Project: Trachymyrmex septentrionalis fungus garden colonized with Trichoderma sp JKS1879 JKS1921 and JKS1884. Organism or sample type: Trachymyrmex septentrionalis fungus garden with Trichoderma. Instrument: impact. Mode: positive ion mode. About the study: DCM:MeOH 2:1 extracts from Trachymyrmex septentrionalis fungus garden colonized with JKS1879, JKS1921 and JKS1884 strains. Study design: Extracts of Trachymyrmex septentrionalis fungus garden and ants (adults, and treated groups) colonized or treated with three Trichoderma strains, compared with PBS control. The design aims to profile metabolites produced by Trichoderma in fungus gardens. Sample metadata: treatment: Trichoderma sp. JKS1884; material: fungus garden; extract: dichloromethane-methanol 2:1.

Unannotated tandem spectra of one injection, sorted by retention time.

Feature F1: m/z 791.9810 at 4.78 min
{114.1323   100, 183.1503   5, 245.0949   12, 289.1916   8, 293.0974   6, 302.1520   32, 303.1505   6, 356.1808   4, 365.1897   4, 383.2189   4, 384.2121   6, 402.2711   32, 403.2810   8, 411.2448   6, 416.2490   4, 482.3011   8, 483.2815   4, 529.3719   39, 530.3827   12, 567.3524   8, 712.3849   23, 713.3901   10}

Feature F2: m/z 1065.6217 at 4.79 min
{114.0916   3, 243.1329   5, 245.1189   5, 257.1177   4, 263.1315   6, 271.1261   30, 272.1353   3, 284.1590   6, 285.1698   4, 337.1493   4, 356.2206   7, 357.2395   3, 369.2107   29, 370.2110   6, 384.2085   47, 385.2160   7, 455.2488   9, 456.2518   3, 469.2632   100, 470.2722   25, 471.2661   5, 837.4647   5}

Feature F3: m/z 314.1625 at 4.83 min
{107.0532   6, 112.0662   11, 125.0752   17, 126.0786   5, 146.0636   54, 147.0639   5, 148.0776   12, 149.0834   6, 160.0809   35, 161.0829   5, 175.0941   7, 176.0697   16, 189.1024   33, 190.1084   5, 201.1000   15, 203.0818   41, 203.1462   4, 217.0976   100, 218.1052   75, 219.0987   4, 245.0924   37, 246.1005   14}

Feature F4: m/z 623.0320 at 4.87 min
{269.9372   4, 287.9479   4, 289.9438   7, 329.9585   5, 331.9542   12, 351.9595   8, 353.9544   5, 373.9644   4, 393.9701   21, 395.9650   5, 413.9752   14, 415.9712   16, 455.9868   21, 457.9843   6, 475.9926   22, 477.9881   38, 478.9868   6, 540.0057   97, 541.0097   12, 558.0168   35, 559.0203   4, 623.0316   100}

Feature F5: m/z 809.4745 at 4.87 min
{114.1319   100, 115.1365   9, 289.1897   23, 302.1472   41, 303.1512   10, 335.2165   16, 353.2221   9, 370.1949   21, 402.2732   58, 445.2252   18, 446.2263   11, 455.2510   31, 456.2526   19, 497.3253   14, 515.3581   30, 525.3188   19, 529.3775   38, 530.3683   16, 746.3707   27, 747.3688   13, 806.5023   11, 809.4637   11}

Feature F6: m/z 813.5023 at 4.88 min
{114.1321   100, 115.1340   8, 221.0831   11, 227.1759   12, 245.1184   17, 261.1971   13, 263.1278   8, 281.1375   11, 289.1928   37, 290.1946   9, 303.1513   5, 374.2743   5, 402.2733   59, 403.2762   14, 412.2309   10, 515.3618   27, 516.3643   16, 525.3193   11, 746.4781   7, 810.4901   7, 811.4823   8, 813.5002   24}

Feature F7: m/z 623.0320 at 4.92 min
{269.9379   4, 287.9478   4, 289.9438   6, 290.9302   4, 291.9394   5, 329.9580   4, 331.9531   12, 333.9495   4, 351.9609   8, 353.9539   4, 393.9696   22, 413.9761   15, 415.9725   15, 455.9879   19, 457.9821   7, 475.9924   21, 477.9897   41, 478.9902   4, 540.0054   100, 541.0070   13, 558.0167   33, 623.0325   99}

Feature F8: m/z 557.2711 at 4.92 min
{132.0926   2, 149.1009   2, 175.0762   2, 201.1284   2, 203.0686   2, 217.1230   3, 221.0824   10, 241.1229   2, 243.1340   2, 245.1155   4, 246.1210   2, 257.1190   2, 259.1302   4, 277.1405   11, 278.1412   2, 303.1185   9, 312.2630   2, 321.1290   4, 499.2378   2, 513.2999   2, 539.2578   4, 557.2700   100}

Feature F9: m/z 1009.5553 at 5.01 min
{215.1765   100, 216.1796   17, 245.1196   10, 263.1273   11, 438.1472   10, 456.1643   36, 551.2313   16, 569.2431   37, 570.2452   13, 579.2352   16, 583.2560   20, 597.2446   58, 598.2344   14, 599.2585   11, 692.3177   45, 693.3234   22, 710.3306   41, 711.3321   10, 777.3713   22, 778.3712   11, 795.3867   36, 796.3720   11}

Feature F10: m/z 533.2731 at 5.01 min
{105.0722   9, 142.0873   9, 161.1003   10, 175.0769   29, 175.1189   11, 183.1100   12, 184.0732   54, 199.1163   10, 201.1712   11, 203.0715   100, 203.1039   8, 204.0762   29, 217.1230   63, 218.1226   11, 219.1405   10, 221.0808   9, 235.1347   9, 245.1161   34, 263.1286   23, 270.1562   9, 361.0959   17, 531.3293   11}

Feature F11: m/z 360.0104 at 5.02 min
{133.1076   6, 134.1028   6, 141.0697   15, 147.0462   5, 148.0813   11, 153.0390   27, 176.0688   9, 187.0516   15, 188.0714   15, 189.0796   7, 201.0783   9, 217.0974   100, 218.1043   76, 219.1093   14, 234.0602   9, 245.0929   91, 246.0975   23, 247.1005   6, 265.0969   7, 285.1915   6, 286.1633   9, 293.0927   32}

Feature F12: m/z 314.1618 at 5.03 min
{107.0551   12, 111.0609   6, 112.0667   8, 125.0756   16, 146.0628   56, 147.0456   8, 147.0685   7, 148.0786   19, 149.0848   11, 160.0776   31, 161.0839   6, 176.0724   29, 189.0804   17, 189.1035   44, 190.1083   12, 201.1048   9, 203.0833   40, 204.0849   8, 217.0985   100, 218.1053   56, 245.0928   29, 246.0995   14}

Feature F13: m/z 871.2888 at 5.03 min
{337.1508   100, 338.1545   20, 339.1578   2, 384.1462   27, 385.1492   6, 447.1366   6}

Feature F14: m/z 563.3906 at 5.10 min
{142.1620   90, 143.1647   10, 170.1926   100, 171.1954   13, 175.0772   2, 189.0418   3, 203.0718   5, 207.0518   2, 217.1230   6, 221.0832   13, 222.0859   2, 235.1342   2, 245.1165   7, 263.1277   4, 339.3347   3, 348.2016   12, 366.2112   5}

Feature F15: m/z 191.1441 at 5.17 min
{103.0582   6, 107.0545   100, 108.0586   8, 121.0691   27, 122.0710   3, 135.0845   11, 149.0995   10}

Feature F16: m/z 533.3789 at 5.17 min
{142.1622   68, 143.1649   8, 159.0325   3, 170.1922   100, 171.1961   11, 318.1931   7, 336.2010   7}

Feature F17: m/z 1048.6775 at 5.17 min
{256.1288   28, 270.1442   55, 355.1971   46, 356.2021   9, 369.2128   55, 370.2169   12, 383.2243   20, 395.2617   14, 454.2628   77, 455.2725   13, 468.2815   78, 469.2809   24, 482.2948   29, 483.3181   9, 496.3499   26, 539.3160   100, 540.3161   31, 553.3326   98, 554.3328   33, 567.3491   40, 568.3577   14, 947.5876   11}

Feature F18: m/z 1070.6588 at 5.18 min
{170.1937   5, 207.0758   5, 255.1668   6, 263.1285   7, 319.0570   5, 340.2237   11, 357.3155   9, 369.2055   6, 398.2374   7, 399.2385   7, 409.2758   23, 435.2297   6, 455.2505   5, 460.2690   7, 461.2668   5, 515.3687   7, 533.3823   8, 534.3883   6, 554.3137   6, 555.3556   5, 1068.6376   11, 1070.6648   100}

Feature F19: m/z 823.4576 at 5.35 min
{119.0512   5, 129.0758   5, 147.0469   100, 148.0494   5, 185.0926   6, 256.1320   8, 257.1148   93, 258.1178   11, 270.1440   10, 271.1324   6, 284.1609   10, 287.0551   5, 335.2196   11, 342.2016   18, 369.2103   24, 370.1955   82, 371.1964   16, 454.2670   8, 455.2482   43, 456.2515   13, 457.2524   5, 469.2632   4}

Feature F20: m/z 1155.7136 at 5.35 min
{147.0463   3, 221.0829   4, 245.1124   3, 249.1425   3, 253.0274   3, 263.1295   3, 275.1778   3, 281.1739   3, 305.1854   3, 313.1514   4, 355.0765   4, 409.2869   4, 429.1000   4, 454.2694   3, 455.2616   3, 553.3367   7, 604.2993   3, 727.2522   3, 771.4565   4, 847.1762   4, 944.7869   3, 1155.7185   100}

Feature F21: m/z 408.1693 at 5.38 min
{103.0143   2, 121.0325   21, 122.0341   2, 149.0624   100, 150.0663   9, 167.0717   10, 195.1023   5, 217.0848   10, 241.0394   6, 259.0485   43, 260.0513   4, 269.0688   6, 277.0603   4, 279.0907   3, 287.0803   20, 288.0863   3, 297.1009   11, 313.0944   2, 315.1109   48, 316.1131   8, 333.1216   2}

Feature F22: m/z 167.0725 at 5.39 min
{95.0548   41, 96.0585   4, 103.0633   3, 108.0613   2, 109.0345   2, 111.0484   8, 121.0331   100, 122.0358   11, 123.0477   47, 123.0838   4, 124.0537   6, 139.0387   2, 149.0646   9, 151.0789   19}

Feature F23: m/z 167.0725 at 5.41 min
{95.0538   45, 96.0593   6, 103.0146   3, 108.0698   2, 111.0491   6, 112.0478   2, 115.0576   4, 120.0819   2, 120.9838   2, 121.0337   100, 122.0342   9, 123.0494   21, 124.0926   5, 139.0401   2, 149.0625   13, 151.0789   11, 165.0764   3, 167.0733   2}

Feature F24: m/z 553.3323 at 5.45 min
{95.0950   9, 100.0799   13, 101.0800   11, 104.1106   10, 128.0744   13, 142.0904   8, 184.0735   21, 197.1280   10, 217.1307   8, 242.1532   7, 256.1290   100, 257.1131   9, 257.1384   12, 270.1471   20, 270.2061   13, 369.2104   33, 370.2116   9, 509.3321   9, 511.3279   15, 512.3362   7, 542.8002   7, 551.3310   8}

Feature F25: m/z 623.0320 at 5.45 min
{269.9381   4, 287.9472   4, 289.9424   6, 290.9272   4, 329.9581   5, 331.9539   13, 333.9497   4, 351.9594   10, 353.9554   6, 373.9640   4, 393.9687   22, 413.9754   14, 415.9723   15, 455.9868   20, 457.9817   8, 475.9930   23, 477.9895   38, 478.9866   5, 540.0054   100, 541.0090   12, 558.0159   33, 623.0317   90}

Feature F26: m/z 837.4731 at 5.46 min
{142.0889   9, 215.1394   4, 221.0791   3, 256.1313   4, 257.1153   6, 266.1511   3, 270.1429   7, 271.1289   100, 272.1311   16, 284.1601   11, 328.1843   4, 356.2169   15, 369.2097   20, 370.1947   7, 370.2199   4, 383.2326   8, 384.2116   81, 385.2121   14, 456.2518   3, 468.2785   3, 469.2646   41, 470.2658   12}

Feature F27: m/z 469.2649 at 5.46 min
{102.0589   7, 104.1122   14, 114.0963   7, 121.1046   7, 125.0024   4, 133.1029   6, 135.1179   4, 142.0888   15, 149.1327   6, 157.1009   4, 175.1485   6, 184.0753   100, 185.0779   4, 187.1507   7, 189.1665   8, 201.1645   16, 211.1443   5, 267.2095   4, 271.1279   14, 272.1291   4, 285.2436   10, 435.3157   5}

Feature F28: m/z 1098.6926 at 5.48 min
{557.8229   1, 558.3327   1, 567.3610   1, 969.6133   1, 997.6308   1, 998.6133   1, 1096.6733   2, 1098.6941   100}

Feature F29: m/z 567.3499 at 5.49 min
{101.0761   12, 114.0944   5, 142.0896   13, 169.0990   7, 183.1516   6, 184.0756   8, 197.1295   8, 201.1624   6, 211.1454   17, 214.1569   12, 242.1513   7, 256.1284   6, 270.1440   100, 271.1492   19, 282.1845   8, 310.2101   7, 325.2332   3, 341.2166   5, 367.2274   3, 369.2079   6, 383.2266   25, 384.2320   6}

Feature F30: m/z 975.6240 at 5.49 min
{101.0771   4, 142.0877   6, 211.1434   4, 242.1525   4, 270.1451   77, 271.1487   12, 298.2082   4, 324.2269   12, 341.2164   5, 355.2323   5, 369.2148   3, 383.2281   82, 384.2303   19, 409.2809   13, 410.2759   2, 426.2706   4, 482.2955   100, 483.3000   29, 484.3035   3, 567.3484   63, 568.3530   19, 569.3510   4}
